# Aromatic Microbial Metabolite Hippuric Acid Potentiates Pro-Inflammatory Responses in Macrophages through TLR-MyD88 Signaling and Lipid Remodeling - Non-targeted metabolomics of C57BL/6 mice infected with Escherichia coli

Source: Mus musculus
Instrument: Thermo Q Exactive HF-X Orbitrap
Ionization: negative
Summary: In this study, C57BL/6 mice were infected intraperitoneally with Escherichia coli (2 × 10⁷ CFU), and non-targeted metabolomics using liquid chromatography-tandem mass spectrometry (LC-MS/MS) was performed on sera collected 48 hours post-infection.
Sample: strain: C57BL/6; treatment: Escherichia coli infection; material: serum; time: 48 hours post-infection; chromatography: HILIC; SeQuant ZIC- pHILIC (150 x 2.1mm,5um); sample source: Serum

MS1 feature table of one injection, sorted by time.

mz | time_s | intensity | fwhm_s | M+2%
101.0608 | 42 | 2.0e6 | 45 | -
171.1391 | 42 | 1.6e6 | 31 | -
73.0295 | 42 | 1.2e6 | 18 | -
129.0921 | 43 | 1.0e6 | 45 | -
96.9697 | 44 | 6.8e5 | 21 | -
112.9856 | 48 | 2.8e6 | 14 | -
213.0154 | 49 | 4.1e5 | 17 | -
143.1077 | 50 | 2.6e6 | 8 | -
121.0295 | 51 | 2.1e6 | 15 | -
89.0244 | 51 | 9.8e5 | 50 | -
73.0295 | 52 | 1.2e6 | 7 | -
116.9285 | 52 | 6.7e5 | 13 | -
95.9802 | 52 | 5.4e5 | 15 | -
85.9996 | 52 | 3.5e5 | 24 | -
115.0764 | 53 | 2.4e6 | 21 | -
163.1129 | 53 | 9.9e5 | 13 | -
154.0873 | 53 | 5.3e5 | 32 | -
213.0154 | 53 | 4.0e5 | 10 | -
112.9856 | 57 | 2.7e6 | 5 | -
73.0295 | 60 | 1.2e6 | 9 | -
138.0196 | 61 | 3.5e6 | 10 | -
91.0221 | 61 | 3.1e6 | 10 | -
112.9856 | 61 | 2.8e6 | 5 | -
101.0608 | 61 | 2.0e6 | 10 | -
75.0087 | 61 | 1.7e6 | 5 | -
171.1391 | 61 | 1.5e6 | 8 | -
163.1129 | 61 | 8.9e5 | 6 | -
85.0295 | 61 | 7.2e5 | 16 | -
89.0244 | 63 | 1.0e6 | 14 | -
76.9700 | 63 | 6.1e5 | 7 | -
219.1755 | 65 | 3.5e6 | 6 | -
91.0220 | 65 | 3.1e6 | 51 | -
116.9285 | 65 | 6.0e5 | 10 | -
163.1129 | 66 | 8.6e5 | 10 | -
76.9700 | 68 | 6.6e5 | 10 | -
166.0524 | 68 | 2.0e5 | 7 | -
309.0163 | 69 | 2.7e5 | 7 | -
278.2254 | 73 | 2.4e6 | 6 | -
477.3048 | 73 | 9.6e5 | 5 | -
296.2357 | 73 | 4.6e5 | 3 | -
274.2232 | 73 | 4.5e5 | 3 | -
266.2254 | 74 | 2.2e6 | 7 | -
473.2831 | 74 | 1.2e6 | 4 | -
250.1941 | 74 | 9.3e5 | 6 | -
254.2248 | 74 | 7.5e5 | 3 | -
333.2568 | 74 | 6.9e5 | 3 | -
264.2097 | 74 | 6.3e5 | 6 | -
498.9310 | 74 | 6.0e5 | 5 | -
218.1783 | 74 | 5.5e5 | 3 | -
325.1843 | 75 | 3.7e6 | 10 | -
311.1688 | 75 | 3.7e6 | 9 | -
309.1741 | 75 | 3.3e6 | 6 | -
339.2000 | 75 | 2.7e6 | 6 | -
353.2007 | 75 | 2.1e6 | 9 | -
513.2754 | 75 | 1.5e6 | 7 | -
297.2796 | 76 | 2.8e6 | 9 | -
81.8099 | 76 | 2.3e6 | 9 | -
288.2383 | 76 | 1.6e6 | 7 | -
388.2528 | 76 | 1.6e6 | 4 | -
337.3112 | 76 | 1.0e6 | 6 | -
222.1627 | 76 | 8.5e5 | 7 | -
70.8169 | 77 | 3.9e6 | 9 | -
70.8175 | 77 | 3.4e6 | 10 | -
563.5048 | 77 | 2.9e6 | 3 | -
81.8092 | 77 | 2.6e6 | 8 | -
325.2176 | 77 | 2.0e6 | 9 | -
75.8098 | 77 | 1.6e6 | 9 | -
565.5205 | 77 | 1.3e6 | 6 | -
66.9430 | 77 | 1.2e6 | 9 | -
75.8092 | 77 | 1.2e6 | 9 | -
71.0683 | 77 | 1.2e6 | 9 | -
71.0678 | 77 | 1.2e6 | 10 | -
69.3058 | 77 | 1.1e6 | 13 | -
355.2642 | 77 | 1.1e6 | 18 | -
345.2434 | 78 | 3.5e6 | 6 | -
561.4895 | 78 | 3.5e6 | 6 | -
267.1966 | 78 | 3.4e6 | 9 | -
344.1537 | 78 | 3.1e6 | 7 | -
70.5638 | 78 | 3.0e6 | 9 | -
265.2172 | 78 | 2.7e6 | 10 | -
70.5644 | 78 | 2.5e6 | 10 | -
70.0599 | 78 | 2.5e6 | 9 | -
243.1967 | 78 | 2.4e6 | 6 | -
533.4579 | 78 | 2.0e6 | 6 | -
536.4777 | 78 | 1.8e6 | 7 | -
315.2329 | 78 | 1.3e6 | 6 | -
509.2887 | 78 | 1.2e6 | 8 | -
321.2434 | 80 | 4.1e6 | 9 | -
239.2017 | 80 | 3.1e6 | 9 | -
293.2124 | 80 | 2.7e6 | 9 | -
535.4736 | 80 | 2.5e6 | 9 | -
282.2429 | 80 | 2.4e6 | 11 | -
537.4890 | 80 | 2.3e6 | 8 | -
213.1861 | 80 | 2.3e6 | 6 | -
299.2591 | 80 | 1.7e6 | 9 | -
559.4741 | 80 | 1.6e6 | 9 | -
70.0606 | 80 | 1.6e6 | 12 | -
69.3053 | 80 | 1.4e6 | 9 | -
277.8796 | 80 | 1.2e6 | 10 | -
79.8080 | 80 | 1.0e6 | 6 | -
284.2633 | 80 | 1.0e6 | 10 | -
215.1653 | 81 | 3.0e6 | 6 | -
237.1496 | 81 | 3.0e6 | 7 | -
279.1940 | 81 | 2.1e6 | 10 | -
211.1703 | 81 | 1.6e6 | 4 | -
221.1546 | 81 | 1.6e6 | 8 | -
254.0502 | 81 | 1.5e6 | 4 | -
280.5963 | 81 | 1.4e6 | 9 | -
255.2107 | 81 | 1.2e6 | 12 | -
66.7084 | 81 | 1.1e6 | 4 | -
197.1547 | 82 | 4.3e6 | 7 | -
271.2281 | 82 | 4.0e6 | 15 | -
247.1706 | 82 | 2.0e6 | 10 | -
171.1390 | 83 | 3.3e6 | 21 | -
353.2334 | 83 | 1.3e6 | 9 | -
239.0598 | 83 | 1.1e6 | 22 | -
211.1341 | 83 | 9.4e5 | 6 | -
697.2926 | 83 | 7.8e5 | 4 | -
185.1545 | 83 | 6.9e5 | 9 | -
209.1546 | 83 | 6.7e5 | 9 | -
313.2384 | 84 | 2.8e6 | 9 | -
335.2228 | 84 | 1.3e6 | 9 | -
169.1233 | 84 | 1.3e6 | 6 | -
496.2742 | 84 | 9.1e5 | 7 | -
156.6170 | 84 | 5.8e5 | 7 | -
157.1233 | 85 | 2.8e6 | 160 | -
253.1446 | 85 | 2.8e6 | 7 | -
187.1340 | 85 | 1.6e6 | 7 | -
846.5886 | 86 | 3.5e6 | 20 | -
842.5572 | 86 | 2.2e6 | 18 | -
349.2385 | 86 | 1.8e6 | 16 | -
336.1405 | 86 | 1.1e6 | 13 | -
894.5883 | 86 | 1.0e6 | 8 | -
167.1077 | 86 | 6.8e5 | 13 | -
866.5573 | 87 | 2.9e6 | 18 | -
697.4825 | 87 | 1.5e6 | 6 | -
257.1759 | 87 | 1.1e6 | 19 | -
200.1292 | 87 | 9.6e5 | 8 | -
369.2284 | 87 | 6.3e5 | 17 | -
279.1238 | 87 | 4.9e5 | 11 | -
315.2330 | 87 | 4.7e5 | 13 | -
844.5728 | 89 | 1.3e6 | 18 | -
870.5880 | 89 | 1.1e6 | 18 | -
255.2411 | 90 | 2.9e6 | 9 | -
250.1452 | 90 | 3.7e5 | 23 | -
619.2898 | 91 | 4.2e6 | 21 | -
363.2180 | 91 | 2.7e6 | 16 | -
361.2023 | 91 | 1.6e6 | 20 | -
154.0999 | 91 | 1.3e6 | 16 | -
568.2687 | 91 | 1.1e6 | 20 | -
309.2073 | 91 | 9.2e5 | 16 | -
281.2630 | 91 | 8.9e5 | 12 | -
279.2159 | 91 | 7.0e5 | 11 | -
431.2110 | 92 | 8.7e5 | 20 | -
595.2893 | 92 | 5.4e5 | 21 | -
520.2685 | 92 | 5.1e5 | 20 | -
327.2181 | 92 | 4.3e5 | 20 | -
248.0801 | 92 | 3.9e5 | 10 | -
359.1864 | 92 | 3.6e5 | 12 | -
165.0193 | 92 | 3.1e5 | 12 | -
127.0764 | 92 | 2.9e5 | 17 | -
512.2690 | 93 | 2.1e6 | 17 | -
159.1026 | 93 | 1.1e6 | 18 | -
211.1341 | 93 | 6.4e5 | 10 | -
299.2015 | 93 | 3.9e5 | 7 | -
153.0920 | 93 | 3.9e5 | 19 | -
822.5788 | 93 | 3.8e5 | 11 | -
285.2071 | 94 | 3.6e6 | 18 | -
225.1134 | 94 | 4.0e5 | 11 | -
726.5095 | 94 | 3.4e5 | 8 | -
544.2687 | 95 | 1.8e6 | 21 | -
620.2931 | 95 | 1.5e6 | 22 | -
321.0439 | 95 | 1.2e6 | 16 | -
756.5563 | 95 | 6.0e5 | 15 | -
848.5962 | 95 | 5.9e5 | 19 | -
183.1026 | 95 | 3.8e5 | 21 | -
148.0999 | 95 | 3.5e5 | 15 | -
313.0786 | 95 | 3.5e5 | 7 | -
198.1581 | 95 | 3.1e5 | 8 | -
283.2438 | 96 | 4.5e5 | 6 | -
241.1082 | 96 | 4.4e5 | 25 | -
895.5921 | 96 | 3.4e5 | 10 | -
868.5666 | 98 | 5.4e5 | 9 | -
153.0193 | 98 | 3.8e5 | 16 | -
699.4964 | 98 | 3.1e5 | 12 | -
143.1076 | 99 | 3.3e6 | 48 | -
205.1598 | 99 | 8.3e5 | 21 | -
329.2338 | 99 | 5.5e5 | 10 | -
135.9709 | 99 | 3.4e5 | 20 | -
339.1999 | 99 | 3.4e5 | 21 | -
343.1484 | 99 | 2.7e5 | 6 | -
757.5595 | 99 | 2.6e5 | 7 | -
364.2215 | 100 | 4.8e5 | 13 | -
317.1608 | 100 | 4.2e5 | 22 | -
616.4717 | 100 | 3.2e5 | 13 | -
142.6015 | 101 | 1.2e6 | 10 | -
333.2073 | 101 | 6.1e5 | 22 | -
526.2848 | 101 | 5.8e5 | 16 | -
154.0873 | 101 | 5.7e5 | 37 | -
331.1916 | 101 | 3.1e5 | 21 | -
